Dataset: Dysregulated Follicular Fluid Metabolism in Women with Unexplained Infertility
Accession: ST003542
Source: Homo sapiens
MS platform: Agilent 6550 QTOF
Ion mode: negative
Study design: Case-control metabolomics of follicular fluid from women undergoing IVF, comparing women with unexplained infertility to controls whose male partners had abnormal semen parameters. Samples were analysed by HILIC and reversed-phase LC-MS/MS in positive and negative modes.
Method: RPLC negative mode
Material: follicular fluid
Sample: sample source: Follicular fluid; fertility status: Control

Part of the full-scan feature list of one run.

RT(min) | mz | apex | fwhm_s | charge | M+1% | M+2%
12.94 | 503.0012 | 4.1e3 | 293 | - | - | -
12.94 | 641.0082 | 3.9e3 | 294 | - | - | -
12.94 | 701.0122 | 3.8e3 | 294 | - | - | -
12.94 | 621.0075 | 3.8e3 | 92 | - | - | -
12.94 | 689.0112 | 3.7e3 | 276 | - | - | -
12.94 | 681.0077 | 3.5e3 | 299 | - | - | -
12.94 | 725.0130 | 3.3e3 | 296 | - | - | -
12.94 | 777.0155 | 3.2e3 | 291 | - | - | -
12.94 | 829.0182 | 3.0e3 | 297 | - | - | -
13.00 | 422.9987 | 5.5e3 | 274 | - | - | -
13.00 | 472.9982 | 5.4e3 | 291 | - | - | -
13.00 | 430.9949 | 5.2e3 | 291 | - | - | -
13.00 | 469.0006 | 4.6e3 | 291 | - | - | -
13.00 | 663.0087 | 3.8e3 | 295 | - | - | -
13.02 | 354.9942 | 5.8e3 | 277 | - | - | -
13.02 | 306.9937 | 5.4e3 | 269 | - | - | -
13.02 | 290.9916 | 4.9e3 | 264 | - | - | -
13.02 | 366.9931 | 4.8e3 | 278 | - | - | -
13.02 | 402.9970 | 4.7e3 | 276 | - | - | -
13.02 | 344.9946 | 4.6e3 | 288 | - | - | -
13.02 | 535.0027 | 4.1e3 | 288 | - | - | -
13.02 | 775.0143 | 3.2e3 | 297 | - | - | -
13.06 | 322.9951 | 6.4e3 | 277 | - | - | -
13.06 | 232.9866 | 5.1e3 | 57 | - | - | -
13.06 | 428.9969 | 4.7e3 | 293 | - | - | -
13.06 | 579.0061 | 4.5e3 | 291 | - | - | -
13.06 | 665.0115 | 3.9e3 | 287 | - | - | -
13.06 | 627.0086 | 3.8e3 | 296 | - | - | -
13.06 | 759.0152 | 3.1e3 | 293 | - | - | -
13.10 | 519.0036 | 4.3e3 | 299 | - | - | -
13.10 | 679.0101 | 3.9e3 | 296 | - | - | -
13.10 | 613.0075 | 3.9e3 | 299 | - | - | -
13.10 | 577.0067 | 3.8e3 | 294 | - | - | -
13.10 | 715.0135 | 3.5e3 | 232 | - | - | -
13.17 | 308.9943 | 5.2e3 | 274 | - | - | -
13.17 | 246.9953 | 5.1e3 | 282 | - | - | -
13.17 | 394.9955 | 4.7e3 | 295 | - | - | -
13.17 | 555.0035 | 4.4e3 | 291 | - | - | -
13.17 | 557.0044 | 4.0e3 | 291 | - | - | -
13.17 | 635.0086 | 3.8e3 | 288 | - | - | -
13.17 | 671.0075 | 3.6e3 | 292 | - | - | -
13.17 | 152.9953 | 3.3e3 | 267 | - | - | -
13.22 | 400.9990 | 5.6e3 | 293 | - | - | -
13.22 | 236.9909 | 5.1e3 | 274 | - | - | -
13.22 | 384.9956 | 4.8e3 | 293 | - | - | -
13.22 | 296.9950 | 4.7e3 | 284 | - | - | -
13.22 | 162.9986 | 4.4e3 | 246 | - | - | -
13.22 | 312.9963 | 4.4e3 | 222 | - | - | -
13.22 | 703.0117 | 3.4e3 | 299 | - | - | -
13.25 | 460.9991 | 4.3e3 | 291 | - | - | -
13.25 | 693.0114 | 3.6e3 | 296 | - | - | -
13.30 | 412.9985 | 5.1e3 | 291 | - | - | -
13.30 | 440.9965 | 5.1e3 | 284 | - | - | -
13.30 | 474.9988 | 5.0e3 | 291 | - | - | -
13.30 | 332.9935 | 4.9e3 | 276 | - | - | -
13.30 | 326.9940 | 4.9e3 | 276 | - | - | -
13.30 | 388.9976 | 4.7e3 | 291 | - | - | -
13.30 | 258.9930 | 4.2e3 | 76 | - | - | -
13.30 | 649.0088 | 3.8e3 | 294 | - | - | -
13.30 | 707.0124 | 3.7e3 | 299 | - | - | -
13.30 | 591.0058 | 3.6e3 | 296 | - | - | -
13.30 | 677.0108 | 3.5e3 | 296 | - | - | -
13.30 | 765.0157 | 3.2e3 | 288 | - | - | -
13.30 | 755.0130 | 3.2e3 | 296 | - | - | -
13.37 | 264.9903 | 6.8e3 | 279 | - | - | -
13.37 | 372.9968 | 5.9e3 | 277 | - | - | -
13.37 | 484.9997 | 4.6e3 | 291 | - | - | -
13.37 | 364.9948 | 4.4e3 | 167 | - | - | -
13.37 | 615.0076 | 4.2e3 | 291 | - | - | -
13.38 | 298.9942 | 5.9e3 | 291 | - | - | -
13.38 | 370.9970 | 4.7e3 | 215 | - | - | -
13.38 | 465.0008 | 4.4e3 | 293 | - | - | -
13.38 | 683.0111 | 3.9e3 | 291 | - | - | -
13.38 | 517.0013 | 3.8e3 | 296 | - | - | -
13.38 | 737.0121 | 3.4e3 | 294 | - | - | -
13.38 | 202.9927 | 3.2e3 | 302 | - | - | -
13.42 | 573.4921 | 7.3e3 | 259 | - | - | -
13.42 | 292.9865 | 6.2e3 | 274 | - | - | -
13.42 | 358.9939 | 6.2e3 | 276 | - | - | -
13.42 | 334.9934 | 5.3e3 | 274 | - | - | -
13.42 | 330.9913 | 5.3e3 | 136 | - | - | -
13.42 | 483.0024 | 5.1e3 | 282 | - | - | -
13.42 | 396.9955 | 5.1e3 | 296 | - | - | -
13.42 | 530.9992 | 4.3e3 | 298 | - | - | -
13.42 | 527.0029 | 4.1e3 | 296 | - | - | -
13.42 | 685.0119 | 3.6e3 | 296 | - | - | -
13.42 | 675.0099 | 3.5e3 | 293 | - | - | -
13.42 | 695.0082 | 3.5e3 | 299 | - | - | -
13.42 | 767.0140 | 3.1e3 | 103 | - | - | -
13.48 | 272.9948 | 4.4e3 | 100 | - | - | -
13.48 | 551.0053 | 4.3e3 | 288 | - | - | -
13.48 | 320.9924 | 4.1e3 | 228 | - | - | -
13.48 | 561.0054 | 4.0e3 | 288 | - | - | -
13.48 | 521.0021 | 3.9e3 | 204 | - | - | -
13.48 | 271.0001 | 3.3e3 | 13 | - | - | -
13.48 | 793.0153 | 3.1e3 | 293 | - | - | -
13.55 | 451.0001 | 5.3e3 | 294 | - | - | -
13.55 | 378.9938 | 5.3e3 | 293 | - | - | -
13.55 | 454.9997 | 5.0e3 | 293 | - | - | -
13.55 | 625.0070 | 4.0e3 | 291 | - | - | -
13.55 | 417.0681 | 3.9e3 | 245 | - | - | -
13.56 | 340.9931 | 6.1e3 | 269 | - | - | -
13.56 | 248.9925 | 5.7e3 | 274 | - | - | -
13.56 | 252.9911 | 4.4e3 | 280 | - | - | -
13.56 | 609.0078 | 3.8e3 | 291 | - | - | -
13.56 | 611.0078 | 3.8e3 | 296 | - | - | -
13.56 | 233.0006 | 3.3e3 | 25 | - | - | -
13.56 | 783.0165 | 3.1e3 | 294 | - | - | -
13.56 | 789.0158 | 3.0e3 | 261 | - | - | -
13.58 | 545.0037 | 4.4e3 | 294 | - | - | -
13.58 | 258.9928 | 4.3e3 | 100 | - | - | -
13.58 | 571.0056 | 4.2e3 | 284 | - | - | -
13.58 | 795.0124 | 3.3e3 | 295 | - | - | -
13.62 | 446.9991 | 4.5e3 | 291 | - | - | -
13.62 | 479.0008 | 4.4e3 | 293 | - | - | -
13.62 | 260.9935 | 4.3e3 | 256 | - | - | -
13.62 | 619.0077 | 4.1e3 | 296 | - | - | -
13.62 | 623.0068 | 3.9e3 | 296 | - | - | -
13.62 | 749.0136 | 3.0e3 | 296 | - | - | -
13.63 | 368.9951 | 5.9e3 | 168 | - | - | -
13.63 | 284.9943 | 4.9e3 | 276 | - | - | -
13.63 | 408.9955 | 4.9e3 | 295 | - | - | -
13.63 | 410.9961 | 4.7e3 | 282 | - | - | -
13.63 | 352.9915 | 4.7e3 | 111 | - | - | -
13.63 | 244.9997 | 3.7e3 | 116 | - | - | -
13.63 | 128.9948 | 3.2e3 | 276 | - | - | -
13.70 | 595.0046 | 3.8e3 | 291 | - | - | -
13.75 | 282.9801 | 5.4e3 | 14 | - | - | -
13.75 | 206.9873 | 2.9e3 | 90 | - | - | -
13.76 | 350.9967 | 4.9e3 | 281 | - | - | -
13.80 | 629.0089 | 4.0e3 | 293 | - | - | -
13.80 | 773.0144 | 3.1e3 | 296 | - | - | -
13.84 | 231.0032 | 3.3e3 | 17 | - | - | -
13.91 | 601.5235 | 6.8e3 | 259 | - | - | -
13.91 | 398.9967 | 5.1e3 | 293 | - | - | -
13.93 | 719.0108 | 3.7e3 | 296 | - | - | -
13.96 | 404.9984 | 5.0e3 | 288 | - | - | -
13.96 | 487.0023 | 4.6e3 | 296 | - | - | -
14.00 | 559.0055 | 3.9e3 | 293 | - | - | -
14.00 | 234.9961 | 3.1e3 | 279 | - | - | -
14.03 | 434.9978 | 4.7e3 | 293 | - | - | -
14.03 | 142.9913 | 3.4e3 | 263 | - | - | -
14.03 | 699.0107 | 3.3e3 | 303 | - | - | -
14.03 | 753.0137 | 3.1e3 | 291 | - | - | -
14.03 | 825.0169 | 3.0e3 | 291 | - | - | -
14.11 | 233.0002 | 3.3e3 | 52 | - | - | -
14.11 | 801.0165 | 3.1e3 | 295 | - | - | -
14.12 | 338.9970 | 5.0e3 | 291 | - | - | -
14.14 | 416.9973 | 5.4e3 | 298 | - | - | -
14.14 | 637.0080 | 4.4e3 | 295 | - | - | -
14.14 | 741.0138 | 3.2e3 | 293 | - | - | -
14.16 | 511.0011 | 4.2e3 | 293 | - | - | -
14.16 | 851.0182 | 2.9e3 | 195 | - | - | -
14.16 | 767.0155 | 2.9e3 | 186 | - | - | -
14.22 | 501.0024 | 4.7e3 | 269 | - | - | -
14.22 | 346.9952 | 4.5e3 | 301 | - | - | -
14.22 | 214.9930 | 4.4e3 | 278 | - | - | -
14.31 | 244.9880 | 4.6e3 | 81 | - | - | -
14.31 | 471.0000 | 4.4e3 | 294 | - | - | -
14.31 | 256.9911 | 3.3e3 | 150 | - | - | -
14.34 | 600.5279 | 7.0e3 | 259 | - | - | -
14.34 | 458.9987 | 4.7e3 | 293 | - | - | -
14.34 | 717.0121 | 3.4e3 | 296 | - | - | -
14.39 | 186.9963 | 4.0e3 | 278 | - | - | -
14.39 | 787.0155 | 3.2e3 | 262 | - | - | -
14.46 | 421.0001 | 4.4e3 | 284 | - | - | -
14.46 | 687.0106 | 3.9e3 | 295 | - | - | -
14.46 | 827.0171 | 3.0e3 | 297 | - | - | -
14.47 | 232.9856 | 4.9e3 | 99 | - | - | -
14.47 | 529.0027 | 4.6e3 | 286 | - | - | -
14.47 | 272.9952 | 4.6e3 | 175 | - | - | -
14.47 | 270.9862 | 4.3e3 | 27 | - | - | -
14.47 | 497.0022 | 4.2e3 | 291 | - | - | -
14.47 | 182.9874 | 3.4e3 | 278 | - | - | -
14.47 | 757.0144 | 3.1e3 | 291 | - | - | -
14.47 | 244.9998 | 3.1e3 | 19 | - | - | -
14.47 | 763.0140 | 3.0e3 | 298 | - | - | -
14.55 | 466.9993 | 4.6e3 | 298 | - | - | -
14.55 | 607.0063 | 3.9e3 | 296 | - | - | -
14.55 | 274.9934 | 3.8e3 | 281 | - | - | -
14.55 | 807.0165 | 3.4e3 | 289 | - | - | -
14.62 | 266.7982 | 2.9e3 | 56 | - | - | -
14.66 | 270.7955 | 3.3e3 | 201 | - | - | -
14.66 | 779.0158 | 3.2e3 | 296 | - | - | -
14.67 | 154.9912 | 4.2e3 | 268 | - | - | -
14.69 | 270.9803 | 3.8e3 | 23 | - | - | -
14.71 | 356.9944 | 6.4e3 | 268 | - | - | -
14.71 | 745.0099 | 3.4e3 | 293 | - | - | -
14.72 | 477.0014 | 4.2e3 | 259 | - | - | -
14.72 | 627.5557 | 3.9e3 | 259 | - | - | -
14.80 | 316.9889 | 6.1e3 | 287 | - | - | -
14.84 | 445.0000 | 4.4e3 | 296 | - | - | -
14.84 | 190.9930 | 3.3e3 | 273 | - | - | -
14.90 | 364.9946 | 4.3e3 | 128 | - | - | -
14.90 | 653.0092 | 3.5e3 | 294 | - | - | -
14.90 | 713.0119 | 3.4e3 | 276 | - | - | -
14.92 | 210.9968 | 3.1e3 | 221 | - | - | -
15.00 | 282.9863 | 6.1e3 | 113 | - | - | -
15.00 | 320.9890 | 3.5e3 | 20 | - | - | -
15.07 | 426.9977 | 4.3e3 | 225 | - | - | -
15.12 | 302.9888 | 5.8e3 | 216 | - | - | -
15.19 | 352.9923 | 4.6e3 | 171 | - | - | -
15.21 | 438.9991 | 4.9e3 | 291 | - | - | -
15.24 | 154.8690 | 4.5e3 | 159 | - | - | -
15.24 | 270.9807 | 4.2e3 | 17 | - | - | -
15.24 | 731.0105 | 3.4e3 | 286 | - | - | -
15.24 | 233.0008 | 3.4e3 | 34 | - | - | -
15.28 | 232.9837 | 4.8e3 | 92 | - | - | -
15.28 | 258.9938 | 3.9e3 | 40 | - | - | -
15.28 | 747.0147 | 3.3e3 | 291 | - | - | -
15.31 | 456.9989 | 4.9e3 | 293 | - | - | -
15.38 | 146.9865 | 3.9e3 | 260 | - | - | -
15.39 | 330.9911 | 5.0e3 | 156 | - | - | -
15.39 | 490.9982 | 4.7e3 | 296 | - | - | -
15.39 | 442.9976 | 4.5e3 | 297 | - | - | -
15.39 | 152.8749 | 4.0e3 | 186 | - | - | -
15.62 | 268.9912 | 5.2e3 | 266 | - | - | -
15.65 | 811.0172 | 2.9e3 | 297 | - | - | -
15.70 | 667.0111 | 3.3e3 | 297 | - | - | -
15.77 | 721.0124 | 3.4e3 | 295 | - | - | -
15.77 | 196.9999 | 3.2e3 | 51 | - | - | -
15.77 | 260.7820 | 3.0e3 | 159 | - | - | -
15.79 | 270.9803 | 3.7e3 | 14 | - | - | -
15.79 | 194.9880 | 3.6e3 | 260 | - | - | -
15.82 | 268.7982 | 4.7e3 | 201 | - | - | -
15.82 | 711.0127 | 3.8e3 | 294 | - | - | -
15.82 | 166.9921 | 3.5e3 | 281 | - | - | -
15.98 | 791.0165 | 3.3e3 | 295 | - | - | -
16.01 | 711.0073 | 3.1e3 | 38 | - | - | -
16.08 | 264.7785 | 3.6e3 | 212 | - | - | -
16.15 | 262.7813 | 5.3e3 | 202 | - | - | -
16.18 | 320.9928 | 4.3e3 | 32 | - | - | -
16.18 | 258.9924 | 3.9e3 | 75 | - | - | -
16.18 | 150.8589 | 3.6e3 | 235 | - | - | -
16.25 | 549.0026 | 4.3e3 | 298 | - | - | -
16.25 | 709.0127 | 3.4e3 | 291 | - | - | -
16.32 | 669.0102 | 3.8e3 | 298 | - | - | -
16.32 | 645.0070 | 3.8e3 | 299 | - | - | -
16.32 | 256.9922 | 3.6e3 | 141 | - | - | -
16.37 | 302.9894 | 5.6e3 | 65 | - | - | -
16.37 | 669.0071 | 3.2e3 | 47 | - | - | -
16.37 | 266.7969 | 2.9e3 | 102 | - | - | -
16.42 | 314.9913 | 5.6e3 | 278 | - | - | -
16.42 | 348.9946 | 5.1e3 | 288 | - | - | -
16.42 | 547.0048 | 4.2e3 | 291 | - | - | -
16.42 | 521.0023 | 3.8e3 | 89 | - | - | -
16.42 | 260.7816 | 3.3e3 | 39 | - | - | -
16.42 | 713.0082 | 3.1e3 | 36 | - | - | -
16.49 | 265.1453 | 4.7e4 | 19 | 1 | 12 | 5
16.49 | 293.1760 | 2.2e4 | 258 | 1 | 17 | -
16.49 | 421.2231 | 1.6e4 | 43 | 1 | 26 | -
16.49 | 242.9856 | 1.1e4 | 258 | - | - | -
16.49 | 180.9884 | 9.7e3 | 252 | - | - | -
16.49 | 204.9884 | 9.1e3 | 262 | - | - | -
16.49 | 266.9878 | 8.8e3 | 200 | - | - | -
16.49 | 304.9881 | 8.2e3 | 270 | - | - | -
16.49 | 192.9882 | 8.1e3 | 256 | - | - | -
16.49 | 230.9877 | 8.1e3 | 247 | - | - | -
16.49 | 254.9865 | 8.0e3 | 262 | - | - | -
16.49 | 218.9881 | 7.8e3 | 250 | - | - | -
16.49 | 216.9886 | 7.8e3 | 276 | - | - | -
16.49 | 280.9889 | 7.6e3 | 258 | - | - | -
16.49 | 228.9899 | 7.4e3 | 262 | - | - | -
16.49 | 220.9840 | 6.5e3 | 272 | - | - | -
16.49 | 368.9950 | 6.5e3 | 103 | - | - | -
16.49 | 374.9940 | 6.3e3 | 265 | - | - | -
16.49 | 170.9864 | 6.1e3 | 267 | - | - | -
16.49 | 300.9948 | 6.1e3 | 269 | - | - | -
16.49 | 390.9947 | 6.0e3 | 276 | - | - | -
16.49 | 286.9922 | 6.0e3 | 270 | - | - | -
16.49 | 380.9934 | 5.9e3 | 293 | - | - | -
16.49 | 418.9979 | 5.9e3 | 288 | - | - | -
16.49 | 324.9927 | 5.8e3 | 274 | - | - | -
16.49 | 504.9995 | 5.4e3 | 288 | - | - | -
16.49 | 130.9912 | 5.3e3 | 167 | - | - | -
16.49 | 278.9894 | 5.3e3 | 168 | - | - | -
16.49 | 244.9878 | 5.2e3 | 63 | - | - | -
16.49 | 376.9954 | 5.1e3 | 277 | - | - | -
16.49 | 386.9960 | 5.0e3 | 295 | - | - | -
16.49 | 240.9901 | 5.0e3 | 278 | - | - | -
16.49 | 232.9848 | 5.0e3 | 57 | - | - | -
16.49 | 276.9922 | 5.0e3 | 268 | - | - | -
16.49 | 406.9963 | 4.9e3 | 293 | - | - | -
16.49 | 328.9919 | 4.9e3 | 188 | - | - | -
16.49 | 290.9848 | 4.7e3 | 28 | - | - | -
16.49 | 533.0039 | 4.6e3 | 163 | - | - | -
16.49 | 294.9902 | 4.6e3 | 278 | - | - | -
16.49 | 250.9948 | 4.6e3 | 265 | - | - | -
16.49 | 262.9930 | 4.5e3 | 259 | - | - | -
16.49 | 224.9948 | 4.5e3 | 267 | - | - | -
16.49 | 270.9860 | 4.5e3 | 113 | - | - | -
16.49 | 477.0030 | 4.3e3 | 33 | - | - | -
16.49 | 196.9842 | 4.3e3 | 260 | - | - | -
16.49 | 226.9937 | 4.2e3 | 260 | - | - | -
16.49 | 499.0006 | 4.1e3 | 301 | - | - | -
16.49 | 621.0073 | 4.0e3 | 212 | - | - | -
16.49 | 208.9836 | 4.0e3 | 258 | - | - | -
16.49 | 291.0041 | 4.0e3 | 23 | - | - | -
16.49 | 553.0044 | 4.0e3 | 288 | - | - | -
16.49 | 370.9960 | 3.9e3 | 43 | - | - | -
16.49 | 426.9966 | 3.9e3 | 72 | - | - | -
16.49 | 320.9906 | 3.6e3 | 28 | - | - | -
16.49 | 691.0120 | 3.4e3 | 299 | - | - | -
16.49 | 337.2017 | 3.3e3 | 240 | - | - | -
16.49 | 715.0127 | 3.3e3 | 57 | - | - | -
16.57 | 325.1813 | 3.5e4 | 19 | 1 | 19 | -
16.57 | 311.1659 | 3.2e4 | 19 | 1 | 19 | -
16.57 | 339.1968 | 2.4e4 | 22 | 1 | 19 | -
16.57 | 297.1499 | 9.9e3 | 19 | - | - | -
16.57 | 309.1708 | 7.5e3 | 218 | - | - | -
16.57 | 110.9744 | 6.7e3 | 18 | - | - | -
16.57 | 353.1979 | 4.5e3 | 19 | - | - | -
16.57 | 465.3005 | 4.3e3 | 19 | - | - | -
16.57 | 200.9965 | 4.1e3 | 258 | - | - | -
16.57 | 212.9967 | 3.2e3 | 268 | - | - | -
16.57 | 168.9899 | 3.0e3 | 252 | - | - | -
16.61 | 144.8682 | 7.8e4 | 221 | - | - | -
16.61 | 146.8651 | 7.3e4 | 226 | - | - | -
16.61 | 130.8877 | 4.5e4 | 188 | 1 | 12 | 39
16.61 | 128.8906 | 4.0e4 | 195 | 1 | 13 | -
16.61 | 148.8619 | 2.6e4 | 218 | - | - | -
16.61 | 134.8926 | 2.2e4 | 185 | 1 | 13 | 35
16.61 | 153.8670 | 1.9e4 | 148 | - | - | -
16.61 | 155.9093 | 1.5e4 | 14 | - | - | -
16.61 | 155.8640 | 1.3e4 | 132 | - | - | -
16.61 | 256.7645 | 1.1e4 | 28 | - | - | -
16.61 | 157.9063 | 1.1e4 | 14 | - | - | -
16.61 | 258.7611 | 8.9e3 | 21 | - | - | -
16.61 | 254.7675 | 7.3e3 | 30 | - | - | -
16.61 | 260.7595 | 3.2e3 | 21 | - | - | -
16.61 | 140.9165 | 2.9e3 | 39 | - | - | -
16.69 | 197.8066 | 5.5e5 | 23 | - | - | -
16.69 | 199.8033 | 2.7e5 | 23 | - | - | -
16.69 | 162.8375 | 2.2e5 | 51 | - | - | -
16.69 | 164.8346 | 7.0e4 | 49 | 1 | 3 | 16
16.69 | 198.8062 | 1.0e4 | 23 | - | - | -
16.69 | 196.8093 | 7.6e3 | 23 | - | - | -
16.69 | 163.8378 | 6.0e3 | 120 | - | - | -
16.69 | 229.8798 | 5.0e3 | 18 | - | - | -
16.69 | 115.9192 | 4.3e3 | 185 | - | - | -
16.69 | 185.8730 | 3.6e3 | 16 | - | - | -
16.72 | 195.8096 | 4.8e5 | 23 | - | - | -
16.72 | 160.8403 | 2.3e5 | 53 | - | - | -
16.72 | 172.8391 | 5.8e4 | 21 | - | - | -
16.72 | 174.8372 | 5.5e4 | 19 | 1 | 10 | 28
16.72 | 201.8000 | 5.0e4 | 23 | - | - | -
16.72 | 193.8133 | 2.4e4 | 23 | - | - | -
16.72 | 170.8315 | 1.9e4 | 39 | - | - | -
16.72 | 168.8338 | 1.5e4 | 55 | - | - | -
16.72 | 158.8446 | 1.3e4 | 49 | - | - | -
16.72 | 161.8406 | 8.7e3 | 207 | - | - | -
16.72 | 173.8394 | 5.5e3 | 21 | - | - | -
16.72 | 159.8434 | 5.4e3 | 218 | - | - | -
16.72 | 200.8033 | 5.1e3 | 23 | - | - | -
16.72 | 116.9266 | 4.7e3 | 26 | - | - | -
16.72 | 203.7969 | 3.6e3 | 30 | - | - | -
16.92 | 154.8962 | 1.1e4 | 46 | - | - | -
16.92 | 558.3254 | 7.7e3 | 18 | 1 | 27 | 38
16.92 | 508.3364 | 3.5e3 | 18 | 1 | 30 | -
16.97 | 530.2980 | 3.3e4 | 19 | 1 | 25 | 34
16.97 | 480.3056 | 2.0e4 | 19 | 1 | 25 | 6
16.97 | 156.8935 | 8.2e3 | 51 | - | - | -
16.97 | 554.2979 | 8.0e3 | 19 | 1 | 30 | -
16.97 | 556.3051 | 5.6e3 | 19 | 1 | 29 | -
16.97 | 504.3043 | 4.1e3 | 19 | 1 | 21 | -
16.97 | 578.2964 | 3.8e3 | 19 | 1 | 31 | 47
16.97 | 540.3264 | 3.1e3 | 21 | 1 | 26 | -
17.00 | 141.8882 | 3.0e3 | 51 | - | - | -
17.14 | 132.8665 | 3.6e3 | 37 | - | - | -
17.18 | 134.8638 | 3.5e3 | 44 | - | - | -
17.44 | 150.8848 | 1.1e4 | 17 | - | - | -
17.44 | 152.8817 | 9.5e3 | 17 | - | - | -
17.47 | 158.9173 | 2.9e3 | 27 | - | - | -
17.55 | 132.9188 | 5.5e3 | 36 | - | - | -
17.57 | 172.9238 | 3.6e3 | 32 | - | - | -
17.59 | 174.9192 | 4.3e3 | 40 | - | - | -
17.60 | 134.9152 | 3.4e3 | 30 | - | - | -
17.62 | 192.9291 | 4.9e3 | 39 | 1 | 7 | -
17.62 | 142.9473 | 4.0e3 | 32 | - | - | -
17.65 | 156.9529 | 6.7e3 | 39 | - | - | -
